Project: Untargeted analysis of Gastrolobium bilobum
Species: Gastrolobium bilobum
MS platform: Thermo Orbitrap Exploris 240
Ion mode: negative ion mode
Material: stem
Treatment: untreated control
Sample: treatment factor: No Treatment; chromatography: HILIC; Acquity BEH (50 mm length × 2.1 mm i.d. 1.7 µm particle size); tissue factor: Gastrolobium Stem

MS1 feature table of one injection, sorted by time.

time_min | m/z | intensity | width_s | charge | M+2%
1.86 | 396.8922 | 5.7e4 | 3 | - | -
1.86 | 228.7987 | 4.6e4 | 1 | - | -
1.86 | 478.8522 | 1.2e5 | 1 | - | -
1.86 | 451.0470 | 1.1e5 | 1 | - | -
1.86 | 230.7663 | 1.0e5 | 2 | - | -
1.86 | 234.7616 | 1.0e5 | 3 | - | -
1.86 | 188.9331 | 9.4e4 | 10 | - | -
1.86 | 146.0346 | 7.3e4 | 1 | - | -
1.86 | 184.9159 | 5.0e4 | 2 | - | -
1.86 | 166.9262 | 4.8e4 | 3 | - | -
1.87 | 332.9220 | 2.3e5 | 4 | - | -
1.87 | 184.9928 | 6.1e4 | 2 | - | -
1.87 | 227.0528 | 6.1e4 | 3 | - | -
1.87 | 260.9164 | 5.2e4 | 1 | - | -
1.87 | 98.9719 | 2.0e5 | 7 | - | -
1.87 | 540.8211 | 6.4e4 | 2 | - | -
1.87 | 247.9601 | 5.0e4 | 2 | - | -
1.87 | 117.0194 | 5.0e4 | 4 | - | -
1.87 | 236.7588 | 4.9e4 | 2 | - | -
1.87 | 327.9059 | 4.7e4 | 2 | - | -
1.87 | 400.9094 | 1.4e5 | 4 | - | -
1.87 | 285.9086 | 8.7e4 | 10 | - | -
1.87 | 91.0096 | 8.4e4 | 2 | - | -
1.87 | 306.9193 | 7.2e4 | 3 | - | -
1.87 | 404.8462 | 5.3e4 | 6 | - | -
1.88 | 384.9355 | 3.1e5 | 3 | - | -
1.88 | 462.8784 | 2.0e5 | 3 | - | -
1.88 | 316.8746 | 9.3e4 | 6 | - | -
1.88 | 384.8622 | 9.0e4 | 3 | - | -
1.88 | 530.8656 | 8.1e4 | 2 | - | -
1.88 | 328.9042 | 5.7e4 | 6 | - | -
1.88 | 374.9066 | 5.3e4 | 3 | - | -
1.88 | 191.9317 | 4.7e4 | 3 | - | -
1.88 | 546.8397 | 4.7e4 | 3 | - | -
1.88 | 385.1142 | 2.3e5 | 1 | - | -
1.88 | 452.9230 | 1.6e5 | 3 | - | -
1.88 | 212.8818 | 7.4e4 | 1 | - | -
1.88 | 520.9099 | 5.8e4 | 3 | - | -
1.88 | 174.9558 | 9.3e4 | 2 | - | -
1.88 | 102.9488 | 6.1e4 | 10 | - | -
1.88 | 164.9570 | 5.9e4 | 7 | - | -
1.88 | 343.0458 | 6.0e5 | 3 | 1 | -
1.88 | 163.9858 | 1.5e5 | 8 | - | -
1.88 | 230.9698 | 7.0e4 | 4 | - | -
1.88 | 543.0329 | 5.9e4 | 3 | - | -
1.88 | 145.0507 | 5.2e4 | 2 | - | -
1.89 | 394.8908 | 5.5e5 | 4 | 1 | -
1.89 | 326.9034 | 5.3e5 | 6 | - | -
1.89 | 125.9000 | 7.3e4 | 2 | - | -
1.89 | 444.9727 | 5.3e4 | 1 | - | -
1.89 | 353.8962 | 4.7e4 | 3 | - | -
1.89 | 71.0138 | 5.6e5 | 1 | - | -
1.89 | 143.0350 | 5.4e5 | 1 | - | -
1.89 | 119.0350 | 4.3e5 | 1 | - | -
1.89 | 269.0879 | 4.0e5 | 1 | - | -
1.89 | 101.0244 | 3.6e5 | 1 | - | -
1.89 | 149.0456 | 1.9e5 | 1 | - | -
1.89 | 142.8967 | 9.9e4 | 3 | - | -
1.89 | 219.0147 | 7.6e4 | 10 | - | -
1.89 | 336.8590 | 7.1e4 | 3 | - | -
1.89 | 75.0087 | 3.7e5 | 17 | - | -
1.89 | 318.9799 | 3.7e5 | 8 | - | -
1.89 | 266.0882 | 3.6e5 | 1 | - | -
1.89 | 87.0087 | 2.7e5 | 2 | - | -
1.89 | 120.0316 | 2.2e5 | 1 | - | -
1.89 | 168.9893 | 2.0e5 | 7 | - | -
1.89 | 367.0648 | 1.7e5 | 1 | - | -
1.89 | 313.1141 | 1.0e5 | 1 | - | -
1.89 | 209.0668 | 9.1e4 | 1 | - | -
1.89 | 190.8884 | 8.0e4 | 1 | - | -
1.89 | 262.9760 | 7.1e4 | 7 | - | -
1.89 | 144.8943 | 6.8e4 | 2 | - | -
1.89 | 57.9757 | 6.7e4 | 6 | - | -
1.89 | 129.0194 | 6.5e4 | 1 | - | -
1.89 | 371.1196 | 6.1e4 | 1 | - | -
1.89 | 88.0040 | 5.7e4 | 4 | - | -
1.89 | 231.0456 | 5.2e5 | 0 | - | -
1.89 | 191.0561 | 4.7e5 | 1 | - | -
1.89 | 80.9748 | 4.5e5 | 9 | - | -
1.89 | 256.0595 | 3.3e5 | 1 | - | -
1.89 | 296.9815 | 2.5e5 | 11 | - | -
1.89 | 283.0782 | 2.0e5 | 1 | - | -
1.89 | 479.1390 | 1.6e5 | 1 | - | -
1.89 | 391.0027 | 1.3e5 | 1 | - | -
1.89 | 210.8840 | 1.2e5 | 1 | - | -
1.89 | 144.9918 | 1.1e5 | 2 | - | -
1.89 | 258.0573 | 1.0e5 | 1 | - | -
1.89 | 226.9964 | 9.7e4 | 1 | - | -
1.89 | 137.0245 | 9.4e4 | 1 | - | -
1.89 | 191.0196 | 8.9e4 | 1 | - | -
1.89 | 229.9373 | 4.5e5 | 1 | - | -
1.89 | 233.9297 | 2.5e5 | 1 | - | -
1.89 | 458.9903 | 8.0e4 | 1 | - | -
1.90 | 316.9966 | 4.2e5 | 1 | - | -
1.90 | 219.0874 | 3.3e5 | 1 | - | -
1.90 | 438.1611 | 2.9e5 | 1 | - | -
1.90 | 195.0640 | 2.4e5 | 1 | - | -
1.90 | 123.9021 | 1.2e5 | 12 | - | -
1.90 | 59.0130 | 5.8e5 | 1 | - | -
1.90 | 314.9703 | 5.7e5 | 1 | - | -
1.90 | 479.1153 | 4.7e5 | 1 | - | -
1.90 | 401.0679 | 3.9e5 | 1 | - | -
1.90 | 213.0744 | 2.7e5 | 1 | - | -
1.90 | 384.9840 | 2.1e5 | 1 | - | -
1.90 | 452.9713 | 1.4e5 | 1 | - | -
1.90 | 489.0703 | 1.1e5 | 1 | - | -
1.90 | 192.8905 | 5.9e4 | 1 | - | -
1.90 | 501.0969 | 4.0e5 | 1 | - | -
1.90 | 281.0618 | 3.6e5 | 1 | - | -
1.90 | 255.0276 | 1.7e5 | 1 | - | -
1.90 | 285.0593 | 1.4e5 | 1 | - | -
1.90 | 241.0695 | 1.4e5 | 1 | - | -
1.90 | 66.0098 | 1.3e5 | 2 | - | -
1.90 | 187.0975 | 9.9e4 | 2 | - | -
1.90 | 346.9786 | 9.6e4 | 1 | - | -
1.90 | 117.0193 | 9.3e4 | 1 | - | -
1.90 | 188.8876 | 9.2e4 | 1 | - | -
1.90 | 199.0588 | 7.0e4 | 1 | - | -
1.90 | 307.0412 | 5.9e5 | 1 | - | -
1.90 | 68.9958 | 5.1e5 | 1 | - | -
1.90 | 212.9792 | 4.5e5 | 9 | - | -
1.90 | 244.9854 | 2.3e5 | 6 | - | -
1.90 | 160.0616 | 1.9e5 | 1 | - | -
1.90 | 190.8425 | 1.4e5 | 8 | - | -
1.90 | 68.0016 | 1.3e5 | 2 | - | -
1.90 | 194.9886 | 1.0e5 | 7 | - | -
1.90 | 204.0854 | 8.2e4 | 2 | - | -
1.90 | 146.0346 | 7.4e4 | 2 | - | -
1.91 | 119.0350 | 4.6e5 | 0 | - | -
1.91 | 101.0244 | 4.1e5 | 0 | - | -
1.91 | 209.0666 | 4.1e5 | 1 | - | -
1.91 | 71.0139 | 4.0e5 | 1 | - | -
1.91 | 326.9034 | 3.8e5 | 1 | - | -
1.91 | 343.0459 | 3.6e5 | 1 | - | -
1.91 | 443.0160 | 3.6e5 | 1 | - | -
1.91 | 344.9790 | 2.6e5 | 7 | - | -
1.91 | 511.0034 | 1.6e5 | 1 | - | -
1.91 | 126.9050 | 1.5e5 | 15 | - | -
1.91 | 142.8967 | 1.2e5 | 1 | - | -
1.91 | 236.8305 | 1.1e5 | 6 | - | -
1.91 | 394.8907 | 4.2e5 | 2 | - | -
1.91 | 98.9068 | 3.0e5 | 2 | - | -
1.91 | 462.8781 | 1.6e5 | 1 | - | -
1.91 | 144.8943 | 6.5e4 | 1 | - | -
1.91 | 157.8719 | 1.3e5 | 1 | - | -
1.91 | 400.9093 | 1.0e5 | 2 | - | -
1.91 | 155.8741 | 2.0e5 | 1 | - | -
1.91 | 530.8658 | 8.9e4 | 1 | - | -
1.91 | 598.8530 | 5.1e4 | 1 | - | -
1.92 | 588.8976 | 5.0e5 | 2 | - | -
1.92 | 656.8849 | 3.0e5 | 2 | - | -
1.92 | 724.8721 | 2.4e5 | 1 | - | -
1.92 | 690.8786 | 1.6e5 | 2 | - | -
1.92 | 691.3801 | 5.9e4 | 1 | - | -
1.92 | 657.3872 | 5.2e4 | 1 | - | -
1.92 | 758.8656 | 1.0e5 | 2 | - | -
1.92 | 792.8598 | 9.4e4 | 1 | - | -
1.92 | 622.8911 | 9.1e4 | 2 | - | -
1.92 | 826.8532 | 6.7e4 | 1 | - | -
1.92 | 698.8661 | 5.7e4 | 1 | - | -
1.92 | 664.8720 | 5.0e4 | 2 | - | -
1.92 | 468.8966 | 9.3e4 | 2 | - | -
1.92 | 192.8406 | 6.0e4 | 4 | - | -
1.92 | 604.8714 | 5.6e4 | 1 | - | -
1.93 | 293.1243 | 3.1e5 | 1 | 1 | -
1.93 | 453.9262 | 9.1e4 | 2 | 1 | -
1.93 | 361.1120 | 4.5e4 | 1 | - | -
1.93 | 68.9957 | 1.5e5 | 2 | - | -
1.93 | 114.9899 | 1.4e5 | 4 | - | -
1.93 | 294.0524 | 4.9e4 | 2 | - | -
1.93 | 234.9836 | 4.8e4 | 2 | - | -
1.93 | 101.0244 | 2.3e5 | 2 | - | -
1.93 | 227.0773 | 1.6e5 | 2 | - | -
1.93 | 323.0597 | 6.8e4 | 2 | - | -
1.93 | 300.9739 | 5.6e4 | 2 | - | -
1.93 | 172.0615 | 5.2e4 | 2 | - | -
1.94 | 173.0455 | 2.2e5 | 2 | - | -
1.94 | 173.0092 | 7.7e4 | 2 | - | -
1.94 | 325.1142 | 5.5e4 | 1 | - | -
1.94 | 206.0821 | 4.9e4 | 2 | - | -
1.94 | 207.0510 | 4.0e5 | 1 | - | -
1.94 | 119.0350 | 3.1e5 | 2 | - | -
1.94 | 343.1244 | 1.4e5 | 1 | - | -
1.94 | 299.0984 | 1.2e5 | 2 | - | -
1.94 | 241.0330 | 9.9e4 | 2 | - | -
1.94 | 175.0248 | 9.4e4 | 2 | - | -
1.94 | 309.0204 | 5.5e4 | 2 | - | -
1.94 | 307.1037 | 5.3e4 | 1 | - | -
1.94 | 128.0353 | 5.1e4 | 2 | - | -
1.94 | 181.0718 | 4.1e5 | 1 | - | -
1.94 | 230.9698 | 1.3e5 | 4 | - | -
1.94 | 131.0350 | 1.2e5 | 1 | - | -
1.94 | 163.0612 | 1.1e5 | 2 | - | -
1.94 | 371.1196 | 7.4e4 | 1 | - | -
1.94 | 145.0143 | 7.9e4 | 2 | - | -
1.94 | 589.9010 | 5.9e4 | 3 | - | -
1.94 | 232.9867 | 4.7e4 | 1 | - | -
1.95 | 97.0118 | 8.5e4 | 2 | - | -
1.95 | 307.0646 | 9.2e4 | 2 | - | -
1.95 | 100.9048 | 8.8e4 | 1 | - | -
